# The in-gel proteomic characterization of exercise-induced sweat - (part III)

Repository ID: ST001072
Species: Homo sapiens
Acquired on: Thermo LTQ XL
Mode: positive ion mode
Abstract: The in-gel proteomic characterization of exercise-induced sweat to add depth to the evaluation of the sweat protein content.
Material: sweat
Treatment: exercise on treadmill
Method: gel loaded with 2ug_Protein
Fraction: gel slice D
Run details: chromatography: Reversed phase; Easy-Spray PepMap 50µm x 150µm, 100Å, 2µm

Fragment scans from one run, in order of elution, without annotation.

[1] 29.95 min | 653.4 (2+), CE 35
  337.0/37
  408.2/88
  416.3/23
  426.2/148
  432.1/33
  444.3/133
  537.5/23
  545.6/25
  546.3/31
  595.3/24
  634.4/21
  635.4/98
  644.3/85
  862.6/1000
  933.6/81
  1020.6/107
  1040.6/28
  1091.6/171

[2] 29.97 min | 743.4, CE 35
  254.4/67
  255.3/200
  272.3/130
  320.2/164
  337.1/169
  385.3/50
  436.2/158
  454.1/125
  472.3/88
  664.5/55
  681.5/64
  699.5/487
  707.5/68
  708.4/53
  713.3/96
  724.6/151
  725.5/1000
  726.5/138

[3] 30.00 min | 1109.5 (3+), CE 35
  537.4/100
  657.2/62
  723.5/97
  794.4/127
  923.4/40
  946.5/39
  963.5/106
  994.5/231
  1012.4/37
  1055.5/48
  1091.0/95
  1092.4/367
  1173.5/195
  1254.7/637
  1335.6/1000
  1336.3/67
  1437.2/74
  1518.3/279

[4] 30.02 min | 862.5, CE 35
  318.1/129
  403.3/146
  431.3/125
  432.4/96
  474.3/225
  502.3/1000
  568.3/90
  585.5/105
  587.4/279
  615.3/744
  698.4/328
  716.6/178
  734.5/121
  761.5/286
  834.1/91
  840.3/157
  843.8/290
  844.8/655

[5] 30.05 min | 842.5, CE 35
  255.1/121
  272.2/88
  385.4/84
  422.2/101
  436.2/291
  454.2/166
  472.5/113
  535.4/235
  553.4/248
  571.4/101
  798.5/707
  807.6/91
  812.5/177
  822.4/91
  823.7/284
  824.6/1000
  825.7/275
  833.0/91

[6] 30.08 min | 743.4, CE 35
  255.1/246
  272.1/164
  320.2/237
  337.1/130
  341.2/56
  436.3/141
  454.2/125
  472.4/74
  571.6/89
  664.5/67
  681.5/70
  699.6/541
  707.5/70
  708.5/53
  713.5/112
  724.9/257
  725.5/1000
  726.6/141

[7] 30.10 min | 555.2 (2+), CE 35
  187.1/136
  316.2/110
  369.1/111
  387.2/270
  390.3/240
  453.3/78
  462.2/140
  537.3/1000
  538.4/136
  545.5/158
  546.6/236
  573.2/268
  720.5/177
  723.4/844
  724.5/98
  794.5/728
  795.6/97
  923.5/231

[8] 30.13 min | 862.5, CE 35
  318.2/107
  431.3/157
  432.4/75
  474.3/138
  502.3/1000
  568.3/87
  570.4/74
  585.4/88
  587.4/175
  597.5/76
  615.3/648
  698.5/266
  716.5/180
  734.5/145
  761.6/244
  792.0/104
  843.5/230
  844.5/619

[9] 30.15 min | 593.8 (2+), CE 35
  418.3/353
  419.7/261
  470.3/515
  571.3/219
  575.1/237
  575.9/257
  576.5/265
  584.1/256
  584.8/388
  698.9/354
  699.6/1000
  751.4/257
  769.4/269
  827.5/356
  838.5/331
  839.5/202
  846.5/907
  847.4/212

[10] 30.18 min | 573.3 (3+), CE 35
  210.2/211
  299.1/150
  327.0/68
  510.2/37
  526.8/41
  537.3/87
  545.3/42
  555.1/153
  556.1/323
  557.3/102
  558.1/35
  563.9/82
  564.6/103
  565.4/89
  615.1/109
  696.6/1000
  697.5/135
  778.3/133

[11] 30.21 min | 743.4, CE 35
  254.2/55
  255.1/243
  272.1/157
  320.1/214
  337.1/142
  368.3/68
  385.3/69
  436.1/190
  454.3/106
  472.2/104
  571.6/58
  654.4/55
  681.5/83
  699.6/519
  713.7/99
  725.0/356
  725.6/1000
  726.6/152

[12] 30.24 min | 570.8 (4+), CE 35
  255.1/200
  499.8/170
  553.3/315
  554.3/87
  556.5/60
  561.9/91
  632.2/174
  637.9/71
  674.3/257
  675.0/1000
  680.1/65
  680.8/405
  705.8/121
  717.3/67
  717.9/121
  725.5/84
  749.2/404
  750.2/59
